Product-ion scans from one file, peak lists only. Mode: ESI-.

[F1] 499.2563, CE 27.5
{"peak_mz": [59.0127],
 "i": [999]}

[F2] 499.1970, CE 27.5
{"peak_mz": [191.0559, 93.0336, 173.0454, 439.2195, 71.0128, 59.0127, 499.1975, 119.0493, 85.0285, 307.0623],
 "i": [999, 402, 220, 175, 166, 164, 161, 147, 137, 124]}

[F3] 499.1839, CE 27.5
{"peak_mz": [59.0127, 267.0728, 499.1833, 113.0236, 85.0285, 71.0127, 191.0558, 148.0524, 455.1941, 163.0759],
 "i": [999, 440, 366, 193, 176, 167, 161, 118, 114, 111]}

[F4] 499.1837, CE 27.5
{"peak_mz": [267.0727, 59.0127, 113.0236, 455.1935, 499.1835, 85.0285, 71.0127, 249.0619, 75.0077, 99.0078],
 "i": [999, 979, 419, 355, 322, 284, 279, 260, 183, 111]}

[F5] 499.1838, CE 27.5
{"peak_mz": [59.0127, 267.0728, 113.0236, 499.1832, 455.1935, 85.0285, 71.0127, 249.0620, 75.0077, 99.0078],
 "i": [999, 827, 338, 294, 286, 223, 219, 214, 143, 98]}

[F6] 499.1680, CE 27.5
{"peak_mz": [499.1684, 93.0336, 191.0559, 87.0077, 173.0450, 111.0443, 59.0126, 71.0127, 67.0178, 143.0346],
 "i": [999, 370, 117, 107, 82, 79, 75, 58, 45, 39]}

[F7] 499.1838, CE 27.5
{"peak_mz": [59.0127, 267.0728, 113.0236, 499.1832, 455.1935, 85.0285, 71.0127, 249.0620, 75.0077, 99.0078],
 "i": [999, 827, 338, 294, 286, 223, 219, 214, 143, 98]}

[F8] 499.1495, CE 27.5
{"peak_mz": [96.9591, 59.0126, 78.9580, 79.9564],
 "i": [999, 636, 48, 25]}

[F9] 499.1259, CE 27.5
{"peak_mz": [173.0451, 337.0936, 191.0558, 59.0126, 93.0335, 353.0885, 135.0445, 163.0396, 179.0346, 119.0495],
 "i": [999, 427, 385, 336, 230, 207, 195, 179, 177, 171]}

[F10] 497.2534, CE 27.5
{"peak_mz": [415.2498, 289.2179, 99.0442, 371.2599, 109.0650, 497.2521, 416.2529, 57.0334, 80.9158, 163.1121],
 "i": [999, 443, 292, 235, 220, 163, 150, 107, 73, 55]}

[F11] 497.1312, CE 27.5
{"peak_mz": [365.0882, 145.0289, 201.0402, 119.0494, 163.0396, 87.0078, 497.1308, 366.0922, 219.0508, 117.0337],
 "i": [999, 823, 377, 362, 349, 283, 208, 106, 105, 86]}

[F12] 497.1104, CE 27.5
{"peak_mz": [135.0445, 161.0240, 179.0347, 273.0775, 317.0672, 211.0764, 93.0336, 133.0289, 255.0667, 497.1098],
 "i": [999, 760, 595, 448, 276, 263, 180, 180, 143, 108]}

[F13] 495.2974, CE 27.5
{"peak_mz": [59.0126, 101.0599, 61.9872],
 "i": [999, 213, 26]}

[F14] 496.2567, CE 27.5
{"peak_mz": [61.9872, 59.0127, 61.0170],
 "i": [999, 114, 21]}

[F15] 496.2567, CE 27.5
{"peak_mz": [61.9872, 59.0126],
 "i": [999, 67]}

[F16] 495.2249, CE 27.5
{"peak_mz": [137.0237, 495.2246, 138.0270],
 "i": [999, 144, 41]}

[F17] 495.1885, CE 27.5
{"peak_mz": [167.0345, 152.0110, 108.0208, 123.0444, 168.0380, 161.0240, 153.0142],
 "i": [999, 509, 266, 112, 48, 31, 20]}

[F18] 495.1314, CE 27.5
{"peak_mz": [195.0814, 299.0416, 201.0404, 111.0079, 97.0285, 69.0334, 129.0185, 191.0558, 196.0846, 93.0335],
 "i": [999, 517, 424, 162, 120, 119, 83, 83, 81, 77]}

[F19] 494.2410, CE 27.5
{"peak_mz": [61.9872, 59.0126],
 "i": [999, 60]}

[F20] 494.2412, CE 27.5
{"peak_mz": [61.9872],
 "i": [999]}

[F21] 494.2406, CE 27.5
{"peak_mz": [61.9872, 59.0126],
 "i": [999, 118]}

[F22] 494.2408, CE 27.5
{"peak_mz": [61.9872],
 "i": [999]}

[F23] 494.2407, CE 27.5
{"peak_mz": [61.9872],
 "i": [999]}

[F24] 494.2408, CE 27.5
{"peak_mz": [61.9872, 59.0126],
 "i": [999, 21]}

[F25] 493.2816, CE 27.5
{"peak_mz": [59.0126, 152.9952, 99.0442, 61.9872, 78.9579, 75.0076, 431.2231, 209.1178],
 "i": [999, 111, 50, 48, 45, 32, 31, 27]}

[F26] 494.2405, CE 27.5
{"peak_mz": [61.9872, 59.0126, 152.9952, 78.9579],
 "i": [999, 81, 41, 32]}

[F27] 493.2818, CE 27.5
{"peak_mz": [59.0126, 99.0442],
 "i": [999, 78]}

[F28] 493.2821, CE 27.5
{"peak_mz": [59.0127, 99.0442, 351.2184],
 "i": [999, 72, 36]}

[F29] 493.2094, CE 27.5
{"peak_mz": [161.0239, 493.2090, 133.0288, 135.0445, 162.0273, 179.0346, 59.0126, 71.0127, 101.0234],
 "i": [999, 679, 299, 74, 54, 46, 40, 33, 21]}

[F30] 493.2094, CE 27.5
{"peak_mz": [161.0239, 493.2090, 133.0288, 135.0445, 162.0273, 179.0346, 59.0127],
 "i": [999, 584, 291, 76, 52, 52, 21]}

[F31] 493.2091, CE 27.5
{"peak_mz": [161.0239, 493.2088, 133.0288, 135.0445, 162.0274, 179.0345, 59.0126],
 "i": [999, 632, 334, 80, 51, 40, 31]}

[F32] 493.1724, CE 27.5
{"peak_mz": [71.0127, 493.1724, 101.0235, 161.0451, 361.1302, 85.0285, 59.0127, 73.0284, 113.0236, 89.0234],
 "i": [999, 783, 647, 537, 508, 436, 422, 385, 356, 257]}

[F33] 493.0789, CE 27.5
{"peak_mz": [314.0439, 315.0513, 161.0238, 243.0300, 271.0251, 133.0288, 313.0361, 285.0411, 300.0281, 242.0222],
 "i": [999, 843, 821, 516, 505, 376, 344, 303, 259, 210]}

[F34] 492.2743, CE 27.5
{"peak_mz": [78.9579, 492.2742, 59.0126, 295.2284, 171.0058, 152.9952, 277.2177, 171.1020, 96.9686, 296.2324],
 "i": [999, 809, 527, 335, 212, 210, 123, 100, 73, 42]}

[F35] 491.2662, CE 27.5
{"peak_mz": [59.0127, 99.0442, 431.2446, 61.9872],
 "i": [999, 148, 38, 21]}

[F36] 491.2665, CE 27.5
{"peak_mz": [59.0127, 99.0442, 431.2448],
 "i": [999, 98, 33]}

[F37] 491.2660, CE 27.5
{"peak_mz": [59.0127, 99.0442, 431.2453],
 "i": [999, 291, 40]}

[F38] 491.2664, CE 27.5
{"peak_mz": [59.0126, 115.0392, 99.0442, 78.9579, 97.0285],
 "i": [999, 83, 69, 43, 22]}

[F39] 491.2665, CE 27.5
{"peak_mz": [59.0126, 97.0285, 99.0442, 78.9580, 431.2442, 93.0335, 295.2278, 69.0334, 173.0451],
 "i": [999, 152, 104, 75, 66, 40, 32, 29, 28]}

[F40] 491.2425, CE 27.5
{"peak_mz": [277.2178, 473.2319, 152.9952, 78.9579, 491.2422, 278.2211, 59.0127, 213.0168, 195.0063, 138.9795],
 "i": [999, 363, 160, 154, 118, 111, 106, 98, 67, 60]}

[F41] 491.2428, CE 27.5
{"peak_mz": [277.2178, 473.2319, 152.9953, 78.9579, 491.2435, 278.2214, 59.0126, 213.0170, 195.0062, 474.2357],
 "i": [999, 348, 155, 154, 118, 108, 104, 89, 60, 56]}

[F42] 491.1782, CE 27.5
{"peak_mz": [88.9870, 59.0126, 60.9919, 227.0715],
 "i": [999, 308, 158, 96]}

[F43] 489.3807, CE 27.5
{"peak_mz": [59.0126, 355.3230],
 "i": [999, 22]}

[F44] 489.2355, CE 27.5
{"peak_mz": [59.0127],
 "i": [999]}

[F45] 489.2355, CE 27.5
{"peak_mz": [59.0127, 233.0951, 78.9580, 96.9686, 191.0558],
 "i": [999, 123, 120, 105, 31]}

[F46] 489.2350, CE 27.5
{"peak_mz": [59.0127],
 "i": [999]}

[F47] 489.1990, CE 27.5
{"peak_mz": [489.1990, 225.1133, 113.0236, 281.0884, 85.0285, 163.1124, 71.0127, 59.0127, 95.0493, 181.1231],
 "i": [999, 466, 314, 314, 241, 231, 196, 168, 128, 112]}

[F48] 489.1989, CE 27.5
{"peak_mz": [489.1994, 113.0236, 281.0886, 85.0285, 225.1133, 71.0127, 59.0127, 181.1233, 163.1124, 87.0077],
 "i": [999, 431, 424, 317, 307, 285, 230, 180, 161, 119]}

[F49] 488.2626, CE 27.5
{"peak_mz": [61.9872, 59.0126, 191.0565],
 "i": [999, 30, 25]}

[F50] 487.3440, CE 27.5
{"peak_mz": [487.3438, 59.0127, 69.9604],
 "i": [999, 7, 5]}

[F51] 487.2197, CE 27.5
{"peak_mz": [59.0127, 487.2194, 267.0728, 113.0236, 85.0285, 71.0127, 249.0621, 75.0077, 99.0442, 237.1498],
 "i": [999, 944, 418, 363, 284, 277, 227, 192, 192, 185]}

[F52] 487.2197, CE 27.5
{"peak_mz": [487.2194, 267.0727, 59.0127, 113.0236, 85.0285, 71.0127, 249.0619, 75.0076, 99.0078, 87.0077],
 "i": [999, 631, 468, 350, 284, 261, 220, 176, 114, 106]}

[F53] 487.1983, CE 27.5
{"peak_mz": [313.1452, 243.1393, 173.0604, 269.1553, 173.0451, 199.0762, 314.1485, 200.0839, 487.1983, 244.0744],
 "i": [999, 417, 268, 190, 174, 171, 121, 103, 95, 93]}

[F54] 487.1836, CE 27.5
{"peak_mz": [281.0883, 443.1931, 179.1074, 113.0236, 85.0285, 487.1843, 71.0127, 263.0775, 59.0126, 135.1173],
 "i": [999, 868, 803, 702, 505, 456, 448, 361, 313, 214]}

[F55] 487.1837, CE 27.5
{"peak_mz": [281.0885, 443.1931, 179.1075, 113.0236, 85.0285, 71.0127, 487.1820, 59.0127, 263.0779, 205.0716],
 "i": [999, 832, 694, 664, 492, 445, 414, 404, 370, 176]}

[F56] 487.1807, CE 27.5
{"peak_mz": [116.9277, 487.1806, 99.9248, 115.9199, 117.9280, 59.0128, 85.0285],
 "i": [999, 407, 215, 66, 56, 26, 21]}

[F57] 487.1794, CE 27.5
{"peak_mz": [145.0613, 133.0136, 115.0029, 127.0506, 71.0127, 128.0345, 191.0555, 146.0452, 341.1085, 109.0399],
 "i": [999, 599, 250, 174, 110, 82, 69, 67, 52, 49]}

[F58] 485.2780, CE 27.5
{"peak_mz": [59.0126],
 "i": [999]}

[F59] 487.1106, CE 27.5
{"peak_mz": [133.0136, 145.0613, 115.0029, 71.0127, 191.0558, 127.0506, 128.0346, 89.0233, 146.0453, 72.9920],
 "i": [999, 578, 365, 132, 127, 75, 54, 40, 36, 31]}

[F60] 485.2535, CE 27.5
{"peak_mz": [403.2498, 485.2538, 85.0285, 317.2128, 404.2537, 59.0127, 299.2033, 318.2174, 55.0178, 83.0491],
 "i": [999, 952, 878, 254, 147, 132, 49, 43, 39, 32]}

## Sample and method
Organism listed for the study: Solidago canadensis
Acquired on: Q Exactive
Study: Reference metabolome of Solidago canadensis, several tissues, redundant spectra removed
